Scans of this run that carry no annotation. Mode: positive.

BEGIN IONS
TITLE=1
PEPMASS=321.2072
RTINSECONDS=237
83.054 7
126.066 6
136.088 48
137.092 5
178.105 8
194.104 7
196.115 100
197.116 13
261.123 3
261.184 11
262.187 4
303.193 3
319.137 4
321.207 44
END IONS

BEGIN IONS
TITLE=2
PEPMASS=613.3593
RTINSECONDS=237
180.082 100
181.086 9
303.158 3
305.175 46
306.177 5
611.341 4
613.359 22
END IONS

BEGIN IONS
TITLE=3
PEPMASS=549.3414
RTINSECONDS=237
180.081 5
225.122 7
227.136 5
241.156 9
271.129 6
299.164 91
300.170 73
301.178 39
302.184 8
424.253 23
425.256 14
426.270 20
547.328 26
549.341 100
END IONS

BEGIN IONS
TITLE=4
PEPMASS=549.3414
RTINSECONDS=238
225.122 4
227.137 4
241.155 3
271.130 3
285.148 3
299.164 41
300.171 48
301.177 16
302.181 2
424.254 10
425.260 8
426.268 8
547.327 9
549.342 100
END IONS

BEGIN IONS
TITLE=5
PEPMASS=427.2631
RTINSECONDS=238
126.066 4
137.036 6
180.084 16
295.136 3
308.066 3
353.169 5
374.234 4
407.179 3
408.220 3
409.245 3
412.185 3
414.331 3
425.211 6
427.261 100
END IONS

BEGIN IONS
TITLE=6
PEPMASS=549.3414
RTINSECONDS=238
225.122 4
226.129 3
227.138 3
241.155 3
271.131 3
285.147 3
299.164 40
300.171 59
301.176 14
424.254 7
425.261 10
426.266 4
547.329 4
549.342 100
END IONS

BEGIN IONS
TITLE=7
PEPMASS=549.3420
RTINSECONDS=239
225.123 5
226.129 3
227.138 3
241.154 4
271.130 5
285.147 4
299.164 46
300.171 66
301.175 14
424.254 7
425.261 10
426.265 3
547.328 2
549.342 100
END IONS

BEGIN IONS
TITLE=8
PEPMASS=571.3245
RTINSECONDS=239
126.068 10
148.050 12
166.063 6
180.082 6
278.157 7
321.149 11
322.153 11
323.164 10
403.254 6
446.238 13
447.241 7
449.253 8
568.272 6
571.323 100
END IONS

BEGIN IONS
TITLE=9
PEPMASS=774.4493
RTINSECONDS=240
180.083 23
197.088 12
198.097 4
297.150 4
343.155 5
345.172 8
357.172 55
358.174 14
470.261 6
482.260 10
649.358 28
650.360 10
772.427 5
774.448 100
END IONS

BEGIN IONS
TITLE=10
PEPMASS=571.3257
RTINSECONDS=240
148.051 6
180.082 12
315.153 5
321.146 17
322.153 20
323.160 14
324.165 7
402.247 4
446.238 21
447.243 14
448.249 14
449.251 5
569.330 6
571.325 100
END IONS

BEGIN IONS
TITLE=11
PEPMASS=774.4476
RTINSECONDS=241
180.082 16
181.087 4
197.088 15
284.140 5
285.149 4
345.173 15
357.172 54
358.176 13
470.262 4
482.263 7
649.358 24
650.362 12
772.436 4
774.447 100
END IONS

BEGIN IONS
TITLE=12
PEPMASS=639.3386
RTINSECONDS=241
166.064 2
168.045 7
180.082 100
181.085 12
305.176 15
345.173 6
347.151 79
348.155 17
349.160 3
470.262 9
471.260 2
636.341 4
639.339 15
END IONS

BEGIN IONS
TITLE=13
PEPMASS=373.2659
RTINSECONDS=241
119.060 5
133.077 7
147.096 9
159.095 11
161.109 5
173.111 8
180.082 5
199.129 6
213.146 11
245.141 6
337.241 7
355.255 100
356.261 21
373.266 47
END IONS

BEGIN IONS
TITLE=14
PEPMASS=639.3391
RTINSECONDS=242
168.045 6
180.082 100
181.086 11
305.176 14
306.177 2
345.171 7
347.151 88
348.154 19
349.157 2
470.261 8
471.263 2
639.340 20
END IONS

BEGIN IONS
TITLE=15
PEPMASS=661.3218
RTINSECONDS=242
148.049 3
180.082 22
202.066 23
203.069 4
305.172 5
315.157 25
316.157 3
327.158 12
347.152 5
357.133 50
358.138 10
367.151 4
369.135 8
661.322 100
END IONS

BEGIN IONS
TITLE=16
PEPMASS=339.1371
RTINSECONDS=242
120.056 5
134.072 4
138.068 4
168.080 4
180.082 100
181.085 14
189.998 13
206.033 9
208.011 17
220.011 4
224.041 7
226.022 16
227.026 4
238.021 4
END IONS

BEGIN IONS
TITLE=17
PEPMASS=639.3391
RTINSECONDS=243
166.065 2
168.045 6
180.082 100
181.085 10
305.175 13
306.177 2
345.171 5
347.151 96
348.154 20
349.157 3
470.261 8
471.265 2
639.339 23
END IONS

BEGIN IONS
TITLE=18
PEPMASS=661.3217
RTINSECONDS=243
148.051 3
180.082 22
202.066 29
305.174 4
315.157 20
316.159 6
327.157 11
347.152 3
357.133 61
358.135 9
367.153 4
369.132 12
492.241 5
661.321 100
END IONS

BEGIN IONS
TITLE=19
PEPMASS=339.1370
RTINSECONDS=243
120.055 9
126.065 9
180.082 100
181.085 13
190.000 9
192.013 5
206.032 16
208.009 33
220.011 9
224.041 6
226.023 23
305.173 7
337.287 8
339.135 10
END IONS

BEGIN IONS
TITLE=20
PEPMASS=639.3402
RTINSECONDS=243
168.044 6
180.082 98
181.086 12
305.175 17
306.177 3
345.172 6
347.151 100
348.155 21
349.158 3
470.262 8
471.265 3
639.339 25
END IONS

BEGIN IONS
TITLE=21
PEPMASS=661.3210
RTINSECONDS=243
148.051 6
177.033 3
180.083 10
190.026 3
202.065 19
305.181 4
315.160 19
316.160 5
325.184 3
327.161 8
357.133 28
358.134 8
369.133 7
661.322 100
END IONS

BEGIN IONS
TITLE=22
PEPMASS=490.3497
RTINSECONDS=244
121.039 5
161.111 11
178.103 6
255.197 10
273.210 15
274.213 6
371.251 6
383.286 11
412.315 17
413.313 6
430.326 50
431.332 12
472.342 9
490.349 100
END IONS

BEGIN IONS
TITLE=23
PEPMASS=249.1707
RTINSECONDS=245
81.040 13
91.025 8
93.040 20
107.058 8
121.075 30
131.061 7
133.078 18
135.093 6
156.092 5
197.086 5
205.101 5
228.016 5
231.156 17
249.170 100
END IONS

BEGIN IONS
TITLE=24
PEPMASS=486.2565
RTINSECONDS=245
161.111 16
180.082 7
182.063 7
255.197 19
273.208 31
301.143 6
345.134 9
346.139 9
361.167 24
383.288 15
412.315 16
430.326 72
472.339 12
486.256 100
END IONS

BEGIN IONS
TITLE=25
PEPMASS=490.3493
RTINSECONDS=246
161.111 8
255.197 5
273.209 12
274.213 2
383.289 7
384.291 3
412.316 10
413.317 3
430.327 39
431.330 12
472.339 6
473.340 3
487.263 4
490.350 100
END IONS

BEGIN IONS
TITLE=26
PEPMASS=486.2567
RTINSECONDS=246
121.040 5
140.083 5
161.111 19
255.197 15
273.209 35
345.136 12
346.143 11
361.166 26
362.170 5
383.286 17
412.318 13
430.326 57
472.340 11
486.257 100
END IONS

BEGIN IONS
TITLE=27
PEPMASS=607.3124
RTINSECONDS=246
148.052 38
150.070 23
166.065 100
167.069 9
168.082 53
180.082 23
273.147 16
275.159 6
291.159 62
292.162 12
293.173 39
357.138 15
483.228 7
607.313 40
END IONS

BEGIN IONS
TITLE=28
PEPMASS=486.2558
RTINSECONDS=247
161.073 6
161.111 13
180.083 6
182.061 5
227.102 5
255.196 17
273.208 28
345.131 6
361.169 13
383.286 16
412.312 30
430.326 74
472.338 14
486.256 100
END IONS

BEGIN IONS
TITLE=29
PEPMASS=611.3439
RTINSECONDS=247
150.069 34
166.066 5
168.081 61
180.082 16
181.086 3
275.163 20
291.157 5
293.174 100
294.176 19
305.175 5
321.171 4
608.319 4
609.325 9
611.343 78
END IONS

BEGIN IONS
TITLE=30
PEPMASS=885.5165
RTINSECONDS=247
180.084 15
343.154 49
345.171 9
466.230 9
468.250 15
510.255 8
591.315 7
595.343 6
635.349 20
760.439 15
761.429 9
882.484 8
883.501 24
885.513 100
END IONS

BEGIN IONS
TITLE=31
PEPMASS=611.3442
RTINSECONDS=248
150.069 35
168.081 67
169.083 9
180.082 31
233.150 7
275.162 24
276.167 5
293.174 100
294.177 23
303.157 5
305.176 8
321.169 13
609.328 6
611.344 92
END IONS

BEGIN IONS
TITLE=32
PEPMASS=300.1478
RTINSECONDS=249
86.068 14
112.049 56
123.018 28
141.046 24
149.038 12
164.086 11
169.042 35
173.041 6
179.111 9
180.080 7
180.117 7
187.054 7
215.054 48
300.148 100
END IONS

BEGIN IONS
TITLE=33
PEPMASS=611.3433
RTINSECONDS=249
108.053 7
126.065 5
150.071 35
168.082 68
169.085 7
180.082 48
233.151 6
275.164 28
276.165 6
293.174 100
294.174 14
305.173 7
321.169 13
611.344 72
END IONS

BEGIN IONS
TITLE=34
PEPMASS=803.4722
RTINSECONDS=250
180.083 94
181.085 27
209.110 23
303.159 44
305.174 21
374.198 33
387.210 37
388.216 26
499.286 37
501.305 25
511.288 100
512.294 27
513.302 56
803.471 34
END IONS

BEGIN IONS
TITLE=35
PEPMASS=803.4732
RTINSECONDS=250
180.082 100
303.158 93
305.173 28
374.200 25
387.206 73
388.215 51
389.214 20
499.293 48
501.293 19
511.286 80
512.291 29
513.301 58
514.304 28
803.478 35
END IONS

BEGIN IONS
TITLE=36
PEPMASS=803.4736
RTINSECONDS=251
148.089 23
180.082 100
209.110 15
303.161 40
343.189 17
374.202 17
387.206 37
388.215 24
499.289 43
501.305 13
511.286 45
512.287 21
513.303 43
803.473 17
END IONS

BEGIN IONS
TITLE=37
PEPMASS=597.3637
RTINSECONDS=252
166.066 11
180.082 82
181.086 7
287.162 11
305.175 43
306.177 9
345.172 46
346.173 10
430.266 80
431.270 18
470.259 55
471.264 10
595.349 100
597.361 10
END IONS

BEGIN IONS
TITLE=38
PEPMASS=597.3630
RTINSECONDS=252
126.065 9
166.064 20
180.083 88
181.085 8
303.160 7
305.176 27
345.171 55
346.177 20
430.264 65
431.269 12
470.261 68
471.267 27
595.347 100
597.356 11
END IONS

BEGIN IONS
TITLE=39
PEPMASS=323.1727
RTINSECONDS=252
126.066 8
136.097 8
147.019 5
180.077 12
184.077 7
203.088 7
206.032 8
277.130 6
281.124 7
296.106 5
299.134 5
305.198 6
321.247 6
323.173 100
END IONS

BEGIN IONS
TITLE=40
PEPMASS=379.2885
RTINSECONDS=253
143.063 4
147.060 5
175.091 4
180.083 6
245.179 4
273.174 8
344.247 5
361.231 5
361.277 80
362.279 24
363.284 4
377.211 3
377.263 4
379.289 100
END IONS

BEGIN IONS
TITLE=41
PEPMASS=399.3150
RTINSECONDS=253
124.049 14
126.068 14
166.065 23
180.082 100
276.135 13
291.162 19
293.176 19
303.156 28
325.073 12
363.297 22
381.304 61
382.298 20
397.229 23
397.302 26
END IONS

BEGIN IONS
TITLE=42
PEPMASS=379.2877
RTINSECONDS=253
147.058 5
151.055 5
163.056 5
175.093 6
203.092 4
245.174 5
273.174 4
290.203 5
344.248 13
345.255 5
361.278 97
362.281 22
363.284 4
379.288 100
END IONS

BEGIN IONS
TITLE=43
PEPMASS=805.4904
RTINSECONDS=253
148.090 20
180.082 100
181.086 10
209.110 11
303.160 9
305.174 16
343.192 16
388.215 32
389.219 8
501.304 24
502.307 8
513.304 63
514.308 18
805.486 13
END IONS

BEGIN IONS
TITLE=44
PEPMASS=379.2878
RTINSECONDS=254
147.056 5
163.055 6
175.056 4
175.092 4
203.091 4
245.172 4
255.160 4
273.172 5
344.248 10
345.251 5
361.277 78
362.278 19
377.230 3
379.288 100
END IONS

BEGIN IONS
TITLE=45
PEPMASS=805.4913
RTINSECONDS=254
148.089 21
180.082 100
181.087 12
209.112 13
305.175 22
343.190 20
388.216 41
501.306 30
502.306 15
511.287 5
513.305 76
514.308 27
597.362 5
805.488 19
END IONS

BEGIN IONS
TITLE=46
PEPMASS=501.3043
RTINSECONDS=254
84.051 18
121.077 22
126.067 29
148.089 39
168.081 30
175.094 26
180.082 100
209.109 68
237.145 21
305.174 26
464.270 30
465.275 22
499.271 19
501.305 40
END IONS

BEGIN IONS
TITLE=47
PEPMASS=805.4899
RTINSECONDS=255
148.089 18
180.082 79
181.086 7
209.112 9
305.176 20
343.191 14
388.215 25
389.220 7
501.304 57
502.308 18
513.304 100
514.306 31
597.372 7
805.488 31
END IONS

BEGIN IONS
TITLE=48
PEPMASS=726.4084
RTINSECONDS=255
136.088 6
162.070 6
180.082 79
297.138 5
305.173 8
309.133 100
310.136 23
345.168 6
422.218 7
432.210 6
434.226 60
435.225 9
595.349 7
726.407 29
END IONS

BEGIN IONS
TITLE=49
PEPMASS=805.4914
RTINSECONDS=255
148.090 19
180.083 72
181.087 10
209.113 17
305.175 25
306.175 6
343.193 7
388.216 31
501.304 58
502.304 20
513.305 100
514.307 34
515.310 6
805.491 33
END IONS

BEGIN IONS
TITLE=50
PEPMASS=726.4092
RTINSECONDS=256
120.056 5
136.088 5
162.070 11
180.082 64
181.087 10
305.174 12
309.133 100
310.137 15
422.222 7
433.206 5
434.221 42
435.226 10
595.354 5
726.412 12
END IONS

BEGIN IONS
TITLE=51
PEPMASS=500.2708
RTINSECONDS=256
86.063 4
126.067 5
148.089 5
180.083 16
209.108 6
241.115 4
293.173 5
305.177 6
345.132 11
346.140 14
348.152 4
485.329 4
498.300 4
500.272 100
END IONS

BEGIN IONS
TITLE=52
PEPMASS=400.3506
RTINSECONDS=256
148.088 2
150.074 3
166.065 2
168.082 7
180.083 23
209.110 3
293.178 5
303.163 2
305.175 4
325.183 3
343.196 3
388.216 4
398.336 25
400.349 100
END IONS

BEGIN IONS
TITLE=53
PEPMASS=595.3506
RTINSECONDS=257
166.067 6
180.083 62
181.084 8
285.146 10
301.142 7
303.159 35
304.163 10
305.174 19
345.171 46
346.177 8
470.262 44
471.264 12
593.333 6
595.348 100
END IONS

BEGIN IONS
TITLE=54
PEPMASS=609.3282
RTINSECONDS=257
126.067 18
180.081 74
181.087 21
221.075 19
275.165 18
303.159 40
315.039 78
317.139 27
343.158 28
344.161 15
484.236 66
485.246 28
607.280 19
609.330 100
END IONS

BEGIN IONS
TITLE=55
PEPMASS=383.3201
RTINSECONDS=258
133.078 6
161.072 9
180.080 22
252.074 9
260.120 15
339.192 8
343.119 8
348.281 32
349.284 8
365.236 6
365.310 100
366.311 45
381.301 14
383.321 11
END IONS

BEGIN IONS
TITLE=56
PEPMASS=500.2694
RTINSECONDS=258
121.039 13
131.044 12
133.078 20
169.085 16
180.081 34
287.160 14
305.171 12
315.159 23
346.141 18
347.152 35
435.264 13
498.276 12
498.334 16
500.272 100
END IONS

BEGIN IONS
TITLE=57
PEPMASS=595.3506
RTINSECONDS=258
166.065 9
180.083 73
181.087 9
285.146 7
301.145 7
303.159 42
304.163 13
305.172 13
345.170 61
346.174 17
470.259 53
471.265 11
593.337 5
595.349 100
END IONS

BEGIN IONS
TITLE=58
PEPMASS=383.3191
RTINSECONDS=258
107.061 6
147.056 7
180.082 18
231.186 6
247.155 6
268.084 6
313.198 7
348.277 18
349.280 7
365.235 6
365.309 100
366.309 21
381.309 12
383.322 19
END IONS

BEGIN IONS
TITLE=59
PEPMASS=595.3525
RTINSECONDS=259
126.066 9
166.065 9
179.098 7
180.082 76
181.085 10
285.144 6
301.142 8
303.159 46
304.163 11
305.172 22
345.172 57
470.260 46
471.263 16
595.347 100
END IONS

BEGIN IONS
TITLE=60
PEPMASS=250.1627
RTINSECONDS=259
85.074 10
95.058 13
114.979 9
123.010 11
128.013 9
143.060 9
151.977 9
157.078 9
161.114 10
169.080 10
178.035 9
208.191 11
220.155 11
250.165 100
END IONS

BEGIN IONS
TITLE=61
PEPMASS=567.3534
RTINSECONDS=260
136.047 4
168.080 5
180.082 100
181.085 5
182.089 5
291.158 4
293.177 5
297.145 5
305.179 15
306.179 5
432.207 4
564.375 5
565.366 13
567.358 13
END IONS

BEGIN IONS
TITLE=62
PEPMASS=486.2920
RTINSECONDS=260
119.055 11
126.065 9
167.066 6
171.096 8
180.082 100
181.084 19
194.098 24
225.096 6
279.134 7
305.173 19
392.122 7
430.330 18
437.214 6
483.300 7
END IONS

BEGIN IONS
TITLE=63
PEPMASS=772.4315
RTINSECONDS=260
180.082 18
257.109 14
302.020 12
357.170 27
358.180 14
359.153 35
484.239 16
509.224 12
522.261 26
576.309 13
647.347 52
648.354 16
649.359 14
772.426 100
END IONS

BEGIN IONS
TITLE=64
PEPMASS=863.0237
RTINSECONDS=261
180.083 38
187.124 45
215.123 76
242.133 44
245.116 47
331.188 50
472.255 38
595.347 47
674.392 100
675.393 41
761.952 47
818.499 57
818.998 55
863.025 47
END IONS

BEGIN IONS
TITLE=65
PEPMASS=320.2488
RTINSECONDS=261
80.017 10
121.079 4
122.071 3
142.980 2
163.129 2
172.078 2
208.098 2
209.174 2
213.145 2
228.146 2
264.104 3
285.133 2
293.171 2
320.249 100
END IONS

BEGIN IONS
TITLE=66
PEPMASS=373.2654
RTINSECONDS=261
107.060 16
109.075 19
145.078 24
157.085 18
171.098 16
227.162 16
277.172 19
338.989 26
339.255 18
353.244 26
355.259 35
356.264 25
371.254 30
373.266 100
END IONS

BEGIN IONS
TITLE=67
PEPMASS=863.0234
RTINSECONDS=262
86.065 19
180.080 28
187.126 20
215.123 19
245.113 24
331.188 31
470.259 21
595.347 62
674.386 100
675.388 21
697.427 21
818.500 43
819.005 37
863.017 38
END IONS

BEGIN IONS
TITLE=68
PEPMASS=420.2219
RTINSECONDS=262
126.067 5
130.040 22
166.066 26
167.067 8
180.083 15
221.090 4
222.101 3
235.109 7
236.119 4
291.161 29
292.165 3
295.132 100
296.134 13
303.160 10
END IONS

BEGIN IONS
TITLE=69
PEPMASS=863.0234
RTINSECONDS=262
180.084 22
215.124 20
217.119 25
245.114 22
331.188 41
470.261 26
595.349 100
596.355 32
674.389 91
675.397 31
698.430 22
818.494 27
818.998 32
863.022 30
END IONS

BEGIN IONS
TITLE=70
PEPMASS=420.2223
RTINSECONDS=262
130.040 35
166.065 39
180.084 9
221.087 5
222.100 5
235.107 7
236.118 4
280.110 5
291.155 18
295.132 100
296.136 14
303.161 11
305.167 5
418.290 6
END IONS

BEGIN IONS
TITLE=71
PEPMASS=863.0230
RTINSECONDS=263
180.081 19
217.116 22
245.112 19
331.187 29
345.172 19
470.258 20
595.347 100
596.352 43
597.356 19
674.386 50
675.395 29
761.953 23
818.499 19
863.018 20
END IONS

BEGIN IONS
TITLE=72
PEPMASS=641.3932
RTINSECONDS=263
126.067 6
164.086 24
166.067 13
180.081 27
206.101 65
207.100 12
224.111 58
225.118 6
289.180 6
303.161 7
305.171 6
349.203 100
350.207 18
639.323 7
END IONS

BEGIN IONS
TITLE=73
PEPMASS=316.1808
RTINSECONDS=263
123.019 20
169.079 5
175.053 6
187.063 5
217.177 8
226.090 5
242.048 5
244.115 5
251.140 5
254.096 5
256.054 5
298.124 5
314.131 10
316.183 100
END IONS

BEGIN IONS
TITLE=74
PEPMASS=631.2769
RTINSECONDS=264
160.019 21
180.081 56
253.120 17
285.145 64
297.112 26
311.124 15
315.158 15
418.209 18
444.185 41
462.199 100
463.202 22
587.279 27
613.267 19
631.274 53
END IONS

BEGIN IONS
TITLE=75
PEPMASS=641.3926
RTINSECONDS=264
126.066 7
164.087 24
166.064 16
180.083 29
206.099 42
207.105 9
224.112 36
289.179 8
305.173 8
338.178 7
347.113 7
349.203 100
350.203 15
351.219 9
END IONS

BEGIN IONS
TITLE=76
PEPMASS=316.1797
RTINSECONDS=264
107.023 8
120.054 8
135.026 10
137.078 8
170.062 20
179.068 10
202.078 11
206.033 9
206.809 7
224.268 8
232.093 8
248.154 8
299.228 8
316.180 100
END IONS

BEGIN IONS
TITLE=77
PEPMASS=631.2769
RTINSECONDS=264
180.082 30
265.083 17
285.146 60
286.151 16
297.109 27
311.134 18
335.153 16
444.184 29
462.201 100
463.200 22
480.212 26
587.288 24
613.264 21
631.281 64
END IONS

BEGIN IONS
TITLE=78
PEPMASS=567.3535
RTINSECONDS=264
140.045 5
148.043 5
162.069 7
180.083 100
181.083 14
257.153 5
305.177 27
306.184 5
422.198 6
430.345 5
490.348 9
564.376 7
565.279 5
567.353 24
END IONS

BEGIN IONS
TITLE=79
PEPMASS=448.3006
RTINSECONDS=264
119.062 40
145.079 48
168.082 23
185.112 27
227.165 24
309.248 37
355.254 41
356.261 30
429.262 28
429.296 77
430.293 29
431.303 24
446.266 40
448.302 100
END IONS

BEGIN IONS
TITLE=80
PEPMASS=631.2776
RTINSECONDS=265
180.082 31
253.119 14
285.147 46
297.112 41
311.133 24
335.152 13
347.151 26
444.184 32
445.191 13
462.199 100
463.203 36
587.306 13
613.267 16
631.275 62
END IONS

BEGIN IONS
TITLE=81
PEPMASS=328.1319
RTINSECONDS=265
207.075 5
208.084 19
215.094 8
228.104 6
238.095 20
245.104 20
268.109 49
275.118 9
275.190 5
277.114 5
293.192 6
298.118 71
311.087 6
328.132 100
END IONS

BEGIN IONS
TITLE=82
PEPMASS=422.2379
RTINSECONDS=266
130.041 100
131.045 10
145.078 3
150.069 3
168.082 24
169.082 3
180.083 25
293.174 52
294.182 7
305.176 8
385.302 12
386.310 3
403.319 4
422.241 3
END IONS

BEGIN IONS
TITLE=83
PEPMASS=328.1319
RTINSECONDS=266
195.073 5
200.063 6
208.081 10
215.089 5
222.078 4
238.096 17
245.102 10
259.102 6
268.106 43
275.116 8
280.111 5
298.120 56
299.121 8
328.131 100
END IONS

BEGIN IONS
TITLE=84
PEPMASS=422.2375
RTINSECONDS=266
130.041 100
131.044 13
150.068 4
168.081 27
180.082 29
181.086 5
275.163 3
293.174 70
294.178 9
305.176 5
385.302 22
386.308 10
403.314 8
404.317 4
END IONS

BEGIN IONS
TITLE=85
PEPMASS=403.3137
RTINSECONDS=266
119.059 7
129.067 11
145.078 12
159.093 9
180.082 9
213.148 9
239.164 11
253.181 12
349.282 10
367.291 12
385.304 100
386.307 21
401.358 31
403.315 36
END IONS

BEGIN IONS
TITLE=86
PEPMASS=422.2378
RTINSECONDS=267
130.041 100
131.045 11
168.082 26
180.082 23
213.147 4
215.163 4
275.165 4
293.173 52
294.176 6
305.175 4
367.293 5
385.302 21
386.306 9
403.314 5
END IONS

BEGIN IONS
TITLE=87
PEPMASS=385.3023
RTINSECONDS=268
129.067 15
134.082 10
159.098 10
180.083 14
201.148 11
227.162 9
253.172 9
255.196 17
277.207 8
349.285 8
367.218 14
367.294 12
383.253 15
385.302 100
END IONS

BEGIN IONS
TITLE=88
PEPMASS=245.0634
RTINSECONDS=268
122.069 22
124.062 25
130.979 11
151.054 12
169.065 22
185.080 12
189.020 11
197.120 11
198.973 12
203.051 13
212.122 12
213.075 12
215.064 11
245.065 100
END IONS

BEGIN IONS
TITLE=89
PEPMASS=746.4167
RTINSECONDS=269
180.082 100
181.086 13
303.159 39
305.174 21
329.142 35
330.146 39
331.154 31
453.250 11
454.229 55
455.237 15
456.244 49
457.246 24
621.332 11
746.413 16
END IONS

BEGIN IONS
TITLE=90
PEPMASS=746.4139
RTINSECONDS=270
180.082 100
181.085 13
303.158 46
305.173 17
329.139 36
330.148 28
331.156 25
454.227 53
455.234 18
456.244 47
457.258 21
458.264 12
621.325 11
746.409 18
END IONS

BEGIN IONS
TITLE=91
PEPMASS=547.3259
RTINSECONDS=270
180.081 3
211.104 3
255.134 34
256.135 4
271.130 3
293.173 3
348.194 3
362.216 7
363.224 3
422.237 55
423.240 15
424.257 2
545.335 7
547.327 100
END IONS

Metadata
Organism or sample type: Homo sapiens
Instrument: maXis
Run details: treatment: storage in 95% ethanol; material: feces on swab
Title: 20200205 FecalKit LCMS Evaluation
Repository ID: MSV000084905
